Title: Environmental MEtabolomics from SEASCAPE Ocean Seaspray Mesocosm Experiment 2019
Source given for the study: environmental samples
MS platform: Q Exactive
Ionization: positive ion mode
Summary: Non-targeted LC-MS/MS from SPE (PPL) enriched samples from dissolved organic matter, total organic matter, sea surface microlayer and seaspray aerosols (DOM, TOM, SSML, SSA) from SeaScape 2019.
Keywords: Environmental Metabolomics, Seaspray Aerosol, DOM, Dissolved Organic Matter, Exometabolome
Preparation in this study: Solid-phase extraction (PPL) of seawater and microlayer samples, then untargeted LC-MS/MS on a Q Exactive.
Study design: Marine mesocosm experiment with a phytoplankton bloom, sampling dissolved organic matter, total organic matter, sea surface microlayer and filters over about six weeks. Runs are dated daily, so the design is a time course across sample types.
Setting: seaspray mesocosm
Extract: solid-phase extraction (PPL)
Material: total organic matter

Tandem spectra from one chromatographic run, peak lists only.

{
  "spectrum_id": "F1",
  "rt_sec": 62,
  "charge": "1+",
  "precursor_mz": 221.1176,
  "mass": [105.070,111.044,133.101,135.081,137.060,147.081,147.117,149.023,151.076,161.060,161.096,161.133,163.039,165.055,175.075,175.111,175.149,179.071,179.107,193.123,203.072,203.105],
  "abundance": [125,193,203,132,218,172,227,326,139,184,479,195,285,999,190,264,124,129,937,220,150,269]
}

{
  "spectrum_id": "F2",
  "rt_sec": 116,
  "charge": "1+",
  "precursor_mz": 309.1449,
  "mass": [177.091,183.081,189.091,193.051,199.078,202.124,246.114,247.110,247.146,263.106,263.143,264.089,264.126,267.140,273.089,273.127,274.110,291.101,291.137,292.084,292.122,309.148],
  "abundance": [36,29,42,26,33,26,62,35,46,84,86,47,47,41,56,60,39,191,396,64,49,999]
}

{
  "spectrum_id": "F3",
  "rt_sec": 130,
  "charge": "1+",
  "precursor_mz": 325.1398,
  "mass": [124.077,163.062,190.087,220.099,234.115,247.110,251.106,261.125,262.109,265.121,275.105,279.136,280.122,281.154,289.121,290.105,293.162,307.097,307.134,307.172,308.116,325.144],
  "abundance": [89,82,67,87,80,89,78,100,106,145,71,237,99,69,122,64,107,94,481,82,73,999]
}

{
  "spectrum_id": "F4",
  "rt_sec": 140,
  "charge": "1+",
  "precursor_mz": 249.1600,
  "mass": [147.080,159.080,161.060,161.096,175.075,189.091,189.128,193.100,203.070,203.082,203.106,203.119,203.143,204.101,221.095,221.130,231.041,231.078,231.114,231.148,232.098,249.158],
  "abundance": [10,9,10,10,10,12,8,6,11,9,12,13,9,12,9,11,10,10,155,9,9,999]
}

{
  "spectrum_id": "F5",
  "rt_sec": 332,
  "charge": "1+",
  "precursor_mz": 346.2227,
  "mass": [60.044,93.070,95.085,102.055,105.070,107.085,119.086,120.066,131.086,133.101,147.117,159.117,207.139,219.138,245.155,254.175,263.164,284.224,292.190,310.202,328.212,346.228],
  "abundance": [47,38,38,999,38,48,46,448,36,65,78,37,48,38,67,42,45,53,37,55,404,838]
}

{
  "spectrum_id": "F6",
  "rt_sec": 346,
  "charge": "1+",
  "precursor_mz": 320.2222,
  "mass": [81.070,88.039,93.070,95.085,96.081,102.055,105.070,107.085,110.096,119.086,131.086,133.102,136.112,145.101,152.107,178.124,242.191,260.201,278.212,284.201,302.212,320.225],
  "abundance": [26,24,49,32,31,39,28,46,126,29,27,41,55,38,67,24,152,540,679,26,139,999]
}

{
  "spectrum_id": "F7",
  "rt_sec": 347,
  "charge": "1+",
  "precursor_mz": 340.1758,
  "mass": [88.039,95.085,126.055,152.071,155.107,161.096,166.086,175.112,191.107,202.123,203.106,220.133,230.118,234.149,248.128,262.144,280.155,294.170,308.114,322.166,322.249,340.181],
  "abundance": [612,335,124,160,155,197,162,150,187,277,150,200,207,169,261,213,999,255,121,135,246,500]
}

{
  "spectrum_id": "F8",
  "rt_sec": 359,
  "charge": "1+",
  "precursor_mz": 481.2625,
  "mass": [480.243,481.177,481.204,481.263],
  "abundance": [104,43,42,999]
}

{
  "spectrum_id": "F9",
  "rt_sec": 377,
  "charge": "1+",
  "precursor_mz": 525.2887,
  "mass": [524.284,525.190,525.227,525.305,525.386],
  "abundance": [56,54,113,999,33]
}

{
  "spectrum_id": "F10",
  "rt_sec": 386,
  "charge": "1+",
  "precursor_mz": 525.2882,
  "mass": [524.268,525.190,525.223,525.289],
  "abundance": [102,50,65,999]
}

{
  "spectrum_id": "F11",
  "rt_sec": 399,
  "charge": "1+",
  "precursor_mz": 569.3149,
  "mass": [568.313,569.204,569.246,569.335],
  "abundance": [30,44,126,999]
}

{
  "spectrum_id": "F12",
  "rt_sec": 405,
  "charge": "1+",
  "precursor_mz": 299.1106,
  "mass": [109.027,127.037,195.063,211.112,213.074,225.091,225.128,229.123,239.106,239.143,253.121,253.160,257.118,271.108,271.135,281.119,299.109],
  "abundance": [24,73,411,17,756,17,22,18,28,22,42,18,18,29,24,25,999]
}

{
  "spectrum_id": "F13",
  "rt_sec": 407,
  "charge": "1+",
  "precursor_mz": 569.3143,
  "mass": [568.314,569.204,569.247,569.335,569.426],
  "abundance": [59,51,134,999,37]
}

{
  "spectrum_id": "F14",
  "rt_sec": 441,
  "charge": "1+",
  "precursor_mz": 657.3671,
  "mass": [206.473],
  "abundance": [999]
}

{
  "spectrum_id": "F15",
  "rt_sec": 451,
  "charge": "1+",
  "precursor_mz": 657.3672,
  "mass": [656.376,657.231,657.287,657.400,657.506],
  "abundance": [39,55,194,999,57]
}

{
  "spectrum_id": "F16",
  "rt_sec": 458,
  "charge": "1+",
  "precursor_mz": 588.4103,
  "mass": [588.293,588.337,588.432],
  "abundance": [66,134,999]
}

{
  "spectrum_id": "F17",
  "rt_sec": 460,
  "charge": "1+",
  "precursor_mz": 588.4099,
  "mass": [583.759],
  "abundance": [999]
}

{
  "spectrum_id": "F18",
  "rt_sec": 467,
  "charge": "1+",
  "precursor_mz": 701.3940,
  "mass": [701.243,701.304,701.428,701.545],
  "abundance": [57,189,999,54]
}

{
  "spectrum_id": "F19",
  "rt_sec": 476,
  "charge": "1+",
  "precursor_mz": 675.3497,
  "mass": [176.107,177.115,206.118,216.104,234.113,293.154,601.276,601.374,602.376],
  "abundance": [999,152,249,36,104,27,102,674,92]
}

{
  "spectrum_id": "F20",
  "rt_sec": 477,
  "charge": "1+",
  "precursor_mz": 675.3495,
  "mass": [176.107,177.115,206.118,216.103,234.112,601.276,601.374,602.375],
  "abundance": [999,139,211,30,81,90,595,71]
}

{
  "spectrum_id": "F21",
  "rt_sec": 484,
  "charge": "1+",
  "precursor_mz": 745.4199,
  "mass": [744.429,745.252,745.325,745.458],
  "abundance": [47,85,219,999]
}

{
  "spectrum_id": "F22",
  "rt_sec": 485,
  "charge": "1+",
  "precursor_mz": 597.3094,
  "mass": [596.314,597.237,597.335,597.426],
  "abundance": [75,148,999,47]
}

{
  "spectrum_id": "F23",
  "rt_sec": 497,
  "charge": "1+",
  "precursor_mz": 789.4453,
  "mass": [84.082],
  "abundance": [999]
}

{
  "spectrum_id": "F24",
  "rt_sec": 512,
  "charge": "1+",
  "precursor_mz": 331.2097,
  "mass": [229.183,331.210],
  "abundance": [12,999]
}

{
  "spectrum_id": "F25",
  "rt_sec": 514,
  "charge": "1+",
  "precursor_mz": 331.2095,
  "mass": [229.183,331.210],
  "abundance": [12,999]
}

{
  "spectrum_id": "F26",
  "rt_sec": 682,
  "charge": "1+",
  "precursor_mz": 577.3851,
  "mass": [112.112,170.154,177.091,437.302,454.297,461.351,501.341,519.364,541.381,559.307,559.393],
  "abundance": [33,426,31,417,22,52,23,30,152,109,999]
}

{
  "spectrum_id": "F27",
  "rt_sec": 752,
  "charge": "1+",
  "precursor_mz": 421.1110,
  "mass": [97.065,101.061,135.081,139.074,145.101,147.117,149.023,159.081,189.056,193.050,207.066,215.108,217.086,237.130,255.088,261.115,279.127,305.067,305.102,306.070,306.106,421.116],
  "abundance": [33,29,37,57,27,32,188,27,37,313,57,32,85,37,35,39,51,999,470,105,66,606]
}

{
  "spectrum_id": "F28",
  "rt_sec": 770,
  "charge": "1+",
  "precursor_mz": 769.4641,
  "mass": [68.919,135.976,136.112,151.983,248.200,290.212,357.254,410.454,584.162,597.876,656.435,673.452,674.452,691.463,692.344,692.465,709.353,709.475,710.355,710.478,751.492,752.495],
  "abundance": [39,41,38,46,112,77,44,40,56,40,55,77,155,228,70,464,87,470,152,999,77,141]
}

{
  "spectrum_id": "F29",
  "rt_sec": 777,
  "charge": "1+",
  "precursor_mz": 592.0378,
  "mass": [96.081,110.097,140.108,210.105,240.117,258.126,260.124,290.034,336.132,336.171,354.139,356.137,372.150,373.157,374.147,411.991,454.075,592.043],
  "abundance": [51,29,29,42,23,118,21,21,20,32,75,29,999,22,373,20,29,31]
}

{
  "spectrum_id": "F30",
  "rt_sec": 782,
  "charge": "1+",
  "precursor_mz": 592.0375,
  "mass": [96.081,98.096,110.096,186.128,204.138,210.104,240.114,258.126,260.123,336.130,336.173,354.140,356.137,372.150,373.152,374.147,411.982,454.076],
  "abundance": [74,24,40,22,23,45,32,126,28,23,28,71,25,999,57,384,20,23]
}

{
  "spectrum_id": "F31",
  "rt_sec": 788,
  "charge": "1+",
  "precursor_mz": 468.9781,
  "mass": [169.014,174.068,175.076,186.016,187.024,208.037,209.045,233.045,296.068,300.973,324.064,325.070,326.952,327.051,341.066,342.074,468.979],
  "abundance": [237,537,165,95,16,16,16,15,13,39,29,15,48,22,18,23,999]
}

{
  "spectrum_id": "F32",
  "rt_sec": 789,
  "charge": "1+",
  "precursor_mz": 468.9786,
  "mass": [169.013,174.068,175.076,186.016,187.024,208.036,209.045,233.045,296.068,300.972,301.975,324.063,325.070,326.952,327.050,341.066,342.073,468.978],
  "abundance": [256,585,166,103,16,15,16,16,14,48,13,28,16,53,24,20,22,999]
}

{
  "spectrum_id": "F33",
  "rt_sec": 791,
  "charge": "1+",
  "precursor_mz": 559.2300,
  "mass": [195.063,196.067,197.068,213.074,214.077,215.079,281.100,282.103,283.105,299.111,300.114,301.116,367.137,368.140,369.142,385.148,386.151,387.153,454.184,455.180,472.196,473.189],
  "abundance": [641,311,211,302,186,135,999,799,868,402,338,451,340,415,712,124,184,373,64,288,51,236]
}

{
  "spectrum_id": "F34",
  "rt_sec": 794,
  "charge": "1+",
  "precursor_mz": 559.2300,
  "mass": [195.063,196.067,197.068,213.074,214.077,215.079,281.100,282.104,283.106,299.111,300.114,301.116,367.137,368.141,369.143,385.148,386.150,387.153,454.177,455.180,472.201,473.190],
  "abundance": [651,298,229,345,199,135,999,842,916,396,353,438,344,387,752,129,196,362,80,266,56,230]
}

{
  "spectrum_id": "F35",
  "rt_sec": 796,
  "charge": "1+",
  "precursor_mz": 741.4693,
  "mass": [248.202,308.225,627.441,645.454,663.467,664.472,681.363,681.481,682.368,682.485,723.497,724.497],
  "abundance": [98,67,44,70,296,142,198,999,80,465,109,75]
}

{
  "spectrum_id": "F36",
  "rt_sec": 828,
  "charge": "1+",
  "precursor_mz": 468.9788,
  "mass": [169.014,174.068,175.076,186.016,187.024,193.050,208.036,209.044,260.940,296.066,300.973,324.064,325.070,326.952,327.052,341.067,342.074,468.979],
  "abundance": [221,483,141,89,14,13,13,13,11,10,42,22,11,46,24,19,16,999]
}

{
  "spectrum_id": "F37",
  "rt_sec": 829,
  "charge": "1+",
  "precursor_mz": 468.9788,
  "mass": [145.102,149.024,169.014,174.068,175.076,186.016,187.024,193.050,208.036,209.044,233.044,296.068,300.973,324.062,325.070,326.952,327.049,341.064,342.074,468.979],
  "abundance": [9,15,242,458,146,87,10,16,17,18,15,13,37,31,14,50,20,12,20,999]
}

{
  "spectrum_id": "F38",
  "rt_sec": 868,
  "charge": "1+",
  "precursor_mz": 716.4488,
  "mass": [247.236,328.204,416.260,458.303,586.408],
  "abundance": [382,407,620,999,678]
}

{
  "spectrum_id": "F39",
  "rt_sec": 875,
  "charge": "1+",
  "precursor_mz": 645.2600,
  "mass": [195.063,196.066,197.068,213.074,214.078,281.100,282.103,283.105,299.111,300.114,301.115,367.137,368.141,369.142,385.147,386.152,387.152,453.171,454.178,455.180,473.191,541.216],
  "abundance": [496,188,132,206,94,999,657,535,296,190,164,479,438,511,169,190,259,91,150,288,142,127]
}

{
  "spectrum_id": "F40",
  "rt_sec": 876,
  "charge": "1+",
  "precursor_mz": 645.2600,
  "mass": [195.063,196.066,197.067,213.074,214.077,281.100,282.103,283.105,299.110,300.114,301.116,367.137,368.140,369.142,385.147,386.151,387.154,453.173,454.177,455.179,473.192,541.233],
  "abundance": [581,267,130,224,104,999,747,616,309,236,223,474,450,601,161,206,247,122,161,313,130,96]
}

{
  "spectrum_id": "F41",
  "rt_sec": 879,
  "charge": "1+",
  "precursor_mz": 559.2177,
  "mass": [69.070,133.029,149.024,150.027,175.039,184.074,189.055,193.050,194.053,199.076,217.086,255.087,261.113,281.102,341.066,342.070,359.077,385.093,386.097,429.119,430.122,473.145],
  "abundance": [60,68,999,57,44,49,41,554,39,217,255,126,87,131,338,44,141,378,55,246,37,81]
}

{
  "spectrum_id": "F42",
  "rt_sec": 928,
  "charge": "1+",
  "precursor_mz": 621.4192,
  "mass": [74.097,108.962,134.106,184.074,444.073],
  "abundance": [999,427,385,584,390]
}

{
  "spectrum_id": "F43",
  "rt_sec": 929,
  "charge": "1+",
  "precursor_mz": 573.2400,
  "mass": [195.063,196.066,209.079,210.082,213.074,214.077,281.100,282.103,283.105,295.116,296.119,297.121,299.110,300.114,301.116,369.142,381.152,382.156,383.158,386.152,387.152,469.196],
  "abundance": [729,329,605,275,498,240,779,662,651,887,798,999,501,438,573,249,364,418,838,292,504,393]
}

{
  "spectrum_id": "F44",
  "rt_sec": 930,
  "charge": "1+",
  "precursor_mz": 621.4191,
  "mass": [74.097],
  "abundance": [999]
}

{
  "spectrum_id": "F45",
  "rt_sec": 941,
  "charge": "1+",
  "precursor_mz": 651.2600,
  "mass": [309.093,336.121,337.124,338.127],
  "abundance": [30,724,999,725]
}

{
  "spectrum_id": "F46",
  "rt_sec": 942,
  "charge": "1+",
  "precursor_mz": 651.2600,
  "mass": [184.112,308.093,336.087,336.121,337.125,338.127],
  "abundance": [33,24,26,739,999,676]
}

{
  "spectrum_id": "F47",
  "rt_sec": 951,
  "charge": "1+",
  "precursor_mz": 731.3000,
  "mass": [195.063,196.066,197.068,213.074,281.100,282.103,283.105,299.111,300.114,301.116,367.137,368.140,369.142,385.146,386.152,387.154,453.173,454.178,455.180,472.188,473.192,541.219],
  "abundance": [475,150,73,162,999,686,374,236,132,104,565,544,420,122,140,144,142,191,201,66,83,77]
}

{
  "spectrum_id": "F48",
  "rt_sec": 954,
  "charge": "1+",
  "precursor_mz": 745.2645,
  "mass": [134.998,149.024,161.012,179.023,197.034,203.024,205.039,221.033,229.038,247.049,265.060,270.065,289.060,297.064,307.070,315.076,333.086,338.092,356.102,383.106,401.113,469.147],
  "abundance": [20,25,164,81,24,24,25,39,120,999,303,70,100,64,21,725,398,34,22,22,74,27]
}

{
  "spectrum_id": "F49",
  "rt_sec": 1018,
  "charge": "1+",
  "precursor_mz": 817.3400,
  "mass": [195.063,196.067,197.069,213.074,281.100,282.103,283.105,299.110,300.114,301.117,367.137,368.140,369.142,385.148,386.150,387.152,453.174,454.178,455.180,473.190,540.232,541.233],
  "abundance": [408,153,62,125,999,614,294,183,118,65,611,506,380,138,113,99,155,227,205,78,59,109]
}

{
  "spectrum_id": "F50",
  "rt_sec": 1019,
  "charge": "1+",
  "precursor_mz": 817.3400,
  "mass": [195.063,196.066,197.068,213.074,281.100,282.103,283.105,299.110,300.114,367.137,368.140,369.142,385.147,386.152,387.153,453.174,454.177,455.179,471.193,473.189,540.211,541.216],
  "abundance": [383,139,75,131,999,587,339,199,149,559,557,365,116,118,89,167,211,210,66,72,60,129]
}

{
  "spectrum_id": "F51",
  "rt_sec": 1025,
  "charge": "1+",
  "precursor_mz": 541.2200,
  "mass": [195.063,196.066,197.068,281.100,282.103,283.105,367.137,368.140,369.142,453.174,454.175,455.179,505.338,541.216],
  "abundance": [549,278,170,999,877,896,329,440,807,46,110,472,29,397]
}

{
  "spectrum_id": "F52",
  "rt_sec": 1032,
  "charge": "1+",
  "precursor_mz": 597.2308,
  "mass": [104.107,171.046,171.886,184.074,229.941,295.337,308.701,350.862,487.296,511.158,539.206,575.256,584.867],
  "abundance": [387,140,169,497,170,149,141,162,158,999,158,161,153]
}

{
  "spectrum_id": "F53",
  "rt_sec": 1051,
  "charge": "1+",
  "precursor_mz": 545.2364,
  "mass": [86.096,125.000,149.024,167.035,184.074,185.077,217.086,225.073,253.107,321.170,322.174,361.163,373.090,459.163,460.167,545.236],
  "abundance": [70,52,33,23,999,197,33,39,74,158,22,57,24,253,42,538]
}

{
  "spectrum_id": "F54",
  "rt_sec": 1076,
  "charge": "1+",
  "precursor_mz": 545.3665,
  "mass": [184.074,503.320,504.337],
  "abundance": [305,999,264]
}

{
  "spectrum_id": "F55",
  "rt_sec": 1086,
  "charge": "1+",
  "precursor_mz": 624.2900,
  "mass": [110.096,138.092,147.117,156.102,157.106,184.073,281.098,416.254,434.265,451.280,452.274,490.293,507.322,508.242,508.317,525.256,525.334,526.214,526.250,526.330,527.317,606.305],
  "abundance": [44,34,47,303,24,50,25,26,103,24,106,93,75,35,373,28,260,55,103,999,36,31]
}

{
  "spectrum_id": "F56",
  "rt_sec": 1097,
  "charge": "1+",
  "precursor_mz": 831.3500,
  "mass": [195.063,196.067,209.079,213.074,281.100,282.103,283.105,295.116,296.119,297.121,299.111,300.114,367.137,368.140,369.143,381.152,382.155,383.158,385.146,386.150,455.180,469.195],
  "abundance": [431,161,194,166,999,649,308,432,285,130,255,163,419,398,277,248,258,195,136,130,140,140]
}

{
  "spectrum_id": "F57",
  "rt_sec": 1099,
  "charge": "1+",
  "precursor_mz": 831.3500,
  "mass": [195.063,196.067,209.079,213.073,281.100,282.104,283.106,295.116,296.119,299.110,300.114,367.137,368.140,369.142,381.154,382.156,383.157,385.148,386.150,455.176,468.192,469.192],
  "abundance": [520,180,163,200,999,597,282,467,293,243,170,548,436,398,308,290,173,137,158,133,133,132]
}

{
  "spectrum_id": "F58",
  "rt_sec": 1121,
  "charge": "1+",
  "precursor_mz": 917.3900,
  "mass": [195.063,196.066,209.079,213.073,281.100,282.103,283.105,295.116,296.119,299.110,300.114,367.137,368.140,369.142,381.152,382.156,385.147,386.150,453.173,454.177,467.189,468.192],
  "abundance": [460,155,152,121,999,524,202,359,222,209,108,585,435,210,249,213,126,109,157,183,117,112]
}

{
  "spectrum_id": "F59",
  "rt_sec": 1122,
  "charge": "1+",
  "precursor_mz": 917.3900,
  "mass": [195.063,196.066,209.079,213.073,281.100,282.103,283.105,295.116,296.119,299.110,300.113,367.137,368.140,369.143,381.153,382.155,383.160,385.149,453.173,454.177,455.181,468.192],
  "abundance": [427,136,160,128,999,554,231,357,190,226,116,543,439,285,254,199,131,147,155,181,147,109]
}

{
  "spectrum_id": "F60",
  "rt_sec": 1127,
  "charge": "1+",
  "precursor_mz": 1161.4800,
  "mass": [195.063,196.066,213.074,281.100,282.104,283.105,299.111,300.114,367.137,368.140,369.142,385.147,386.151,453.174,454.177,455.179,471.184,472.189,539.211,540.214,541.217,626.249],
  "abundance": [327,87,58,999,398,117,109,51,743,434,151,96,53,309,243,102,46,39,111,116,53,34]
}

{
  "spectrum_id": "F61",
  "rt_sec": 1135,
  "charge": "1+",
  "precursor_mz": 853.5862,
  "mass": [75.943,161.885,178.088,184.074,362.990,791.817],
  "abundance": [777,662,676,999,656,679]
}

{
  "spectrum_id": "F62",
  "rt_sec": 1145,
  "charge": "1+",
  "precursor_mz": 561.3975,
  "mass": [393.210],
  "abundance": [999]
}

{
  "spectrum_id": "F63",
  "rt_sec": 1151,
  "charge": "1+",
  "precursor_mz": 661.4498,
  "mass": [184.073,197.833,236.151,619.428,620.433],
  "abundance": [512,114,187,999,310]
}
